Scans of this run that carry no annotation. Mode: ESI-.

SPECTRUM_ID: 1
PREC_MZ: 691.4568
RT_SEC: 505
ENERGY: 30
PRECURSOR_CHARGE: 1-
peak_mz  Rel. Int.
84.781  87
296.159  100
//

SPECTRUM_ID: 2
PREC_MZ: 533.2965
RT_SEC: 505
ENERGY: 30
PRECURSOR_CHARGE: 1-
peak_mz  Rel. Int.
74.594  90
88.739  87
99.045  100
162.458  80
165.497  99
200.300  93
236.635  78
//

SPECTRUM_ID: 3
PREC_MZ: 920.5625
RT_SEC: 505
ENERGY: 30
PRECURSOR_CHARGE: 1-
peak_mz  Rel. Int.
141.017  100
369.401  20
381.859  21
713.180  22
//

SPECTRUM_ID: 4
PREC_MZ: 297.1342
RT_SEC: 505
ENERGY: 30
peak_mz  Rel. Int.
55.902  100
//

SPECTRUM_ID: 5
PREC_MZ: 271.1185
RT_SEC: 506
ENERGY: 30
peak_mz  Rel. Int.
59.014  30
87.009  36
107.087  19
116.941  20
183.104  22
271.121  100
//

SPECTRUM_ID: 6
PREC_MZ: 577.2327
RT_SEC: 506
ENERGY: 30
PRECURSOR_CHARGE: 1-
peak_mz  Rel. Int.
126.832  5
361.138  6
493.141  59
561.109  3
561.201  100
561.293  4
562.206  14
577.237  30
//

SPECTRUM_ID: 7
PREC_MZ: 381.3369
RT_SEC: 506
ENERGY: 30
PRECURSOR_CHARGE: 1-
peak_mz  Rel. Int.
68.896  12
79.872  12
179.180  12
213.145  12
337.096  13
381.343  100
//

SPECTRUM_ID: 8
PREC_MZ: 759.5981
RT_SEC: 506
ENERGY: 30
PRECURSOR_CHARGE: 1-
peak_mz  Rel. Int.
140.012  8
279.233  100
293.212  10
301.218  29
303.233  35
305.250  18
633.646  10
//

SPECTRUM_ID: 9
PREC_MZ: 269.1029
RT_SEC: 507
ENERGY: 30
peak_mz  Rel. Int.
215.985  100
//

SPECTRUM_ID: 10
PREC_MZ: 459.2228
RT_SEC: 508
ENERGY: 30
peak_mz  Rel. Int.
59.014  100
69.415  23
129.200  25
160.507  25
//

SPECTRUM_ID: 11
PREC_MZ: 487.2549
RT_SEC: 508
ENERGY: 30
peak_mz  Rel. Int.
59.014  100
59.139  46
87.009  46
119.646  39
261.588  37
292.440  37
475.185  35
//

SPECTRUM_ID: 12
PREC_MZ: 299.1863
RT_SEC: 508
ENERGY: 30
peak_mz  Rel. Int.
57.035  35
59.014  70
87.009  71
95.993  28
147.906  33
299.189  100
//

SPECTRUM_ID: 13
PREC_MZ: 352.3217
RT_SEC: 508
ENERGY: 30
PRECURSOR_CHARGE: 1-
peak_mz  Rel. Int.
85.616  20
93.850  21
107.506  23
124.787  20
126.191  21
192.238  19
352.323  100
//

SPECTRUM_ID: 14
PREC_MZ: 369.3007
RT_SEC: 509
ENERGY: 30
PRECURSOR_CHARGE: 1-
peak_mz  Rel. Int.
50.174  20
59.014  26
59.551  21
60.624  22
73.598  22
73.750  19
107.772  21
130.141  18
369.303  100
//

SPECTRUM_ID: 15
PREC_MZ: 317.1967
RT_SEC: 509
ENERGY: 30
peak_mz  Rel. Int.
59.014  100
87.009  57
99.045  62
317.199  57
//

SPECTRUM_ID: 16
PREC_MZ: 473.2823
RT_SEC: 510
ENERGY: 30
peak_mz  Rel. Int.
52.540  7
59.014  36
82.742  7
98.610  7
134.462  8
319.874  7
473.284  100
//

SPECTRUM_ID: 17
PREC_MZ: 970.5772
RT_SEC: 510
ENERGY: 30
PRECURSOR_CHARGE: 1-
peak_mz  Rel. Int.
117.181  5
141.017  100
174.855  6
//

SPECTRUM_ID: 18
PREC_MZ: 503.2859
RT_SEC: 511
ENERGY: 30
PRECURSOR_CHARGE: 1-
peak_mz  Rel. Int.
59.014  100
111.073  35
172.926  33
209.973  39
338.109  35
346.385  37
//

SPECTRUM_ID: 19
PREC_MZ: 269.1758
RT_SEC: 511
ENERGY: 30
peak_mz  Rel. Int.
72.993  55
269.178  100
//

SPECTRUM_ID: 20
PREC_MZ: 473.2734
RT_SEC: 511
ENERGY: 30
peak_mz  Rel. Int.
54.049  18
59.014  100
159.826  18
197.883  20
318.084  21
395.663  20
470.224  20
//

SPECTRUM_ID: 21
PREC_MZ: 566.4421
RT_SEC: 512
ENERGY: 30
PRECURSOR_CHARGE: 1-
peak_mz  Rel. Int.
99.009  100
//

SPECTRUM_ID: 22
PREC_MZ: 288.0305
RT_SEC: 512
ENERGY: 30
peak_mz  Rel. Int.
59.014  100
185.963  7
203.973  12
227.973  15
228.980  4
//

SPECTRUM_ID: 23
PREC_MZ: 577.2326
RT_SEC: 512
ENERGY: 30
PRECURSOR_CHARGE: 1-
peak_mz  Rel. Int.
69.982  30
79.038  40
493.138  100
561.202  99
577.230  59
//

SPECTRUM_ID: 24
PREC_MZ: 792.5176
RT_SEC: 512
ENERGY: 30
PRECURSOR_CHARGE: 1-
peak_mz  Rel. Int.
146.901  14
245.140  14
281.250  41
301.217  14
303.233  100
//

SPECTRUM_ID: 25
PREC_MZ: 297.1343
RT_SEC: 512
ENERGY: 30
peak_mz  Rel. Int.
250.178  81
297.137  100
//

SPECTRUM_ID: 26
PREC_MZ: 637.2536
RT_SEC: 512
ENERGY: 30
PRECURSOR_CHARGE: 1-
peak_mz  Rel. Int.
170.979  100
289.255  97
577.233  95
//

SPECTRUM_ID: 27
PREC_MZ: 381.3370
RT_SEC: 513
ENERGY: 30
peak_mz  Rel. Int.
55.336  89
124.412  94
130.623  83
241.277  100
285.937  81
//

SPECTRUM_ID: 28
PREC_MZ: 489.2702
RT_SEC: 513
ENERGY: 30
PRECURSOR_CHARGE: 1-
peak_mz  Rel. Int.
53.916  42
59.014  100
113.879  40
187.971  44
489.276  53
//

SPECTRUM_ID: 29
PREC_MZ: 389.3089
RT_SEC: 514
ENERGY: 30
peak_mz  Rel. Int.
59.014  100
67.327  6
77.724  6
78.616  6
87.260  6
100.935  6
130.490  7
135.991  6
//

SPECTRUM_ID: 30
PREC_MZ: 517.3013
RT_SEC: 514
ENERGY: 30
peak_mz  Rel. Int.
59.014  100
63.622  34
73.794  41
95.170  31
95.828  33
105.101  42
264.081  35
//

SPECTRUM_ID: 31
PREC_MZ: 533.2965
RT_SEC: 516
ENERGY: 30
peak_mz  Rel. Int.
59.014  100
95.068  55
97.066  54
98.871  53
187.099  52
//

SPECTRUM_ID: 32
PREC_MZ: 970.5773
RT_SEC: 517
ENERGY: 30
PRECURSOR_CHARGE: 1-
peak_mz  Rel. Int.
125.999  10
141.017  100
256.162  13
311.196  9
//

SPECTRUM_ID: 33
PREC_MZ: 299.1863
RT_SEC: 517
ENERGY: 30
peak_mz  Rel. Int.
59.014  100
87.009  93
123.997  30
299.189  92
//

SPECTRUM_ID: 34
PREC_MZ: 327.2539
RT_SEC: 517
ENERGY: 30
peak_mz  Rel. Int.
59.014  53
113.061  28
145.823  21
167.822  20
327.257  100
//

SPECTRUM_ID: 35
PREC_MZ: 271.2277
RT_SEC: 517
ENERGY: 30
peak_mz  Rel. Int.
59.014  40
61.993  34
87.009  70
148.096  31
183.103  43
227.128  51
271.228  100
//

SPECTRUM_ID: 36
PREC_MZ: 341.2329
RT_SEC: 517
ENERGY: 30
peak_mz  Rel. Int.
50.002  49
59.014  100
73.159  49
85.401  59
189.563  49
341.231  94
//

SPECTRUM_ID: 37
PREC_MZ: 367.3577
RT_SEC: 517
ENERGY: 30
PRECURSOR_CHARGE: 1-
peak_mz  Rel. Int.
59.014  20
85.877  23
106.003  19
262.812  18
367.360  100
//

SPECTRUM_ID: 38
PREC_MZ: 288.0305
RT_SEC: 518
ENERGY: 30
peak_mz  Rel. Int.
51.934  2
59.014  100
185.963  5
203.973  11
227.974  14
228.981  4
//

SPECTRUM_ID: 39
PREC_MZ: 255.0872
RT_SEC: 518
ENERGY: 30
peak_mz  Rel. Int.
255.162  1
255.197  12
255.232  100
255.260  2
//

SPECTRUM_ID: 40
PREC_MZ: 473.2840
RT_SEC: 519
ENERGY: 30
peak_mz  Rel. Int.
59.014  25
87.009  8
143.071  9
473.284  100
//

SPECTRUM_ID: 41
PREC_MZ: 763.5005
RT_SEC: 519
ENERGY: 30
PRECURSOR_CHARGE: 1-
peak_mz  Rel. Int.
121.917  15
144.099  16
168.848  17
224.281  15
275.202  88
277.216  100
279.234  91
281.248  86
303.227  19
309.369  19
//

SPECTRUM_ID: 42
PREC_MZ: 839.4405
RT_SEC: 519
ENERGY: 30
peak_mz  Rel. Int.
168.043  10
224.069  7
231.212  5
275.201  100
276.205  44
277.217  46
278.220  19
279.233  31
280.236  12
281.249  98
282.252  40
289.218  3
301.166  39
303.233  6
506.324  5
507.328  3
764.524  18
765.526  34
//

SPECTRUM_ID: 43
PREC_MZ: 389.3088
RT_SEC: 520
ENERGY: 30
peak_mz  Rel. Int.
59.014  100
87.009  8
308.238  6
375.929  6
//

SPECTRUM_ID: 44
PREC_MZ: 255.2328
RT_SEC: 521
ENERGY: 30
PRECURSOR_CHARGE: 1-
peak_mz  Rel. Int.
87.009  1
255.232  100
//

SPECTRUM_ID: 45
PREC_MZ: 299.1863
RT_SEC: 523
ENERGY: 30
peak_mz  Rel. Int.
59.014  89
87.009  36
217.003  32
281.211  57
299.189  100
//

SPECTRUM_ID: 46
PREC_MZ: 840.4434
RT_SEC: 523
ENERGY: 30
peak_mz  Rel. Int.
168.044  7
224.070  5
231.212  6
232.216  4
275.202  100
276.205  75
277.209  15
279.234  4
281.249  53
282.252  43
283.257  7
301.166  16
302.169  7
506.327  5
507.329  6
508.336  4
765.525  26
766.532  18
//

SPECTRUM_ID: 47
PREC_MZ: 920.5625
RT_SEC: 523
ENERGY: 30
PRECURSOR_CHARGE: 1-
peak_mz  Rel. Int.
115.611  8
141.017  100
181.153  8
192.207  8
//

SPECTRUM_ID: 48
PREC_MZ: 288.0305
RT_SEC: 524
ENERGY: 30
peak_mz  Rel. Int.
59.014  100
185.963  4
203.974  11
227.974  11
//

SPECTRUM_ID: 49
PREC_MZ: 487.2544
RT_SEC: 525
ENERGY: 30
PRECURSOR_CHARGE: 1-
peak_mz  Rel. Int.
59.014  100
106.940  45
169.146  44
235.261  38
307.959  47
337.016  50
438.916  46
//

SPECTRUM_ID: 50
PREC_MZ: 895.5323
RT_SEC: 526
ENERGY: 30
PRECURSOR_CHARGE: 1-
peak_mz  Rel. Int.
208.005  30
295.264  45
301.215  38
749.464  30
895.540  100
//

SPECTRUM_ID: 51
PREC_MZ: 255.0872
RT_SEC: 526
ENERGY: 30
peak_mz  Rel. Int.
255.124  1
255.162  1
255.197  12
255.232  100
255.260  2
//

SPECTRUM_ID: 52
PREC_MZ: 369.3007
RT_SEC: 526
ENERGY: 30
peak_mz  Rel. Int.
59.014  38
144.908  27
178.960  22
369.305  100
//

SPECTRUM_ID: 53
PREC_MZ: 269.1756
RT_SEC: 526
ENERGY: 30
peak_mz  Rel. Int.
72.993  45
269.177  100
//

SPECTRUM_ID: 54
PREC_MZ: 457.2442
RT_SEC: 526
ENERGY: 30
peak_mz  Rel. Int.
59.014  100
61.302  19
72.048  23
288.599  26
329.546  22
//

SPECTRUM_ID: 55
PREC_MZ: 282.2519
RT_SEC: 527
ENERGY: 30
peak_mz  Rel. Int.
68.509  7
76.337  7
90.546  8
95.822  7
100.755  8
272.092  8
282.252  100
//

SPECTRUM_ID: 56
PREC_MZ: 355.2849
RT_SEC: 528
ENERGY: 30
peak_mz  Rel. Int.
59.014  96
80.984  51
87.009  59
209.261  46
355.289  100
//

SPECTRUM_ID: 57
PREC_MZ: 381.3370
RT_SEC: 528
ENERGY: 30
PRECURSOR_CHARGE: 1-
peak_mz  Rel. Int.
53.666  15
90.624  13
381.342  100
//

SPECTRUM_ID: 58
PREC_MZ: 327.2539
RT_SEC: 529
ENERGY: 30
peak_mz  Rel. Int.
59.014  62
84.876  21
113.060  27
327.257  100
//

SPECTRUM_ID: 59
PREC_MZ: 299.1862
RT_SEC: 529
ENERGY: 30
peak_mz  Rel. Int.
54.915  24
59.014  100
87.009  48
99.046  31
144.889  31
299.189  72
//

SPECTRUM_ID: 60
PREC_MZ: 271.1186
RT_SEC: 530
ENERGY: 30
peak_mz  Rel. Int.
59.014  47
271.120  100
//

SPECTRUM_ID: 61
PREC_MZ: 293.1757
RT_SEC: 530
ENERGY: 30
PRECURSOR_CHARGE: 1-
peak_mz  Rel. Int.
52.054  40
193.161  100
204.926  38
236.106  54
249.186  70
293.178  91
//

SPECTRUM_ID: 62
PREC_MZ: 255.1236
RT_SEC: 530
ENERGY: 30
peak_mz  Rel. Int.
129.000  75
255.124  100
//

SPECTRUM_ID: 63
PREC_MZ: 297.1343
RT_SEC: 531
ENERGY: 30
peak_mz  Rel. Int.
243.290  69
297.136  100
//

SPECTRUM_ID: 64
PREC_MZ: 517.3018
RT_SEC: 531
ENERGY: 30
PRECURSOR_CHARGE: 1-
peak_mz  Rel. Int.
59.014  100
78.889  40
99.045  48
99.072  42
113.061  75
266.816  49
//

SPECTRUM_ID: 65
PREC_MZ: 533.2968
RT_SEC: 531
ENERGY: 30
peak_mz  Rel. Int.
59.014  100
119.062  59
122.978  53
177.035  53
324.378  54
//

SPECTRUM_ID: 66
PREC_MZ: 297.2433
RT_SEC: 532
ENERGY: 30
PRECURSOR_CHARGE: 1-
peak_mz  Rel. Int.
81.114  4
297.244  100
//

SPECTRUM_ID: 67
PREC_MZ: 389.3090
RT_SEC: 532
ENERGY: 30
peak_mz  Rel. Int.
59.014  100
87.009  9
239.738  8
324.939  8
//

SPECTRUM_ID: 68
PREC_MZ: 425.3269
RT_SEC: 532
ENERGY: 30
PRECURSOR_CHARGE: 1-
peak_mz  Rel. Int.
272.035  24
335.017  30
349.239  26
425.329  100
//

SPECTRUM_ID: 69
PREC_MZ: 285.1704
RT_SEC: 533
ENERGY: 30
peak_mz  Rel. Int.
59.014  100
285.172  47
//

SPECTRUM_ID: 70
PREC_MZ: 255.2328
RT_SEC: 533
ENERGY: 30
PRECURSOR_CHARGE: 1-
peak_mz  Rel. Int.
87.009  1
255.232  100
//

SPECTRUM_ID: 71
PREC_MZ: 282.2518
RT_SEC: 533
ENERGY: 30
peak_mz  Rel. Int.
94.964  7
97.971  6
108.125  7
160.910  6
282.252  100
//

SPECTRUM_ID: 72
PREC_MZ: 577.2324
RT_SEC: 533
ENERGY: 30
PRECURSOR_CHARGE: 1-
peak_mz  Rel. Int.
182.985  9
231.782  10
477.569  9
493.139  67
561.202  100
562.203  20
577.234  27
//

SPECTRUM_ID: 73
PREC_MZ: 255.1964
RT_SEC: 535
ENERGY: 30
peak_mz  Rel. Int.
255.122  1
255.197  12
255.232  100
255.260  1
255.269  2
//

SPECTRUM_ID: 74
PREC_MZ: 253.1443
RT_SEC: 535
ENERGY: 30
peak_mz  Rel. Int.
209.154  100
253.146  16
//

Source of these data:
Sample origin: Caenorhabditis elegans
Instrument: Thermo Orbitrap ID-X Tribrid
Study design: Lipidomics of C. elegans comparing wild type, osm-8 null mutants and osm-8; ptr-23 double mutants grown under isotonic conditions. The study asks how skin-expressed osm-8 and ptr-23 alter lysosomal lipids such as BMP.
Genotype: wild type
Method: negative mode lipidomics, C18
Medium: NGM plates with OP50, 51 mM NaCl
Time: day 1 adult
Material: whole worms (day 1 adults)
Project: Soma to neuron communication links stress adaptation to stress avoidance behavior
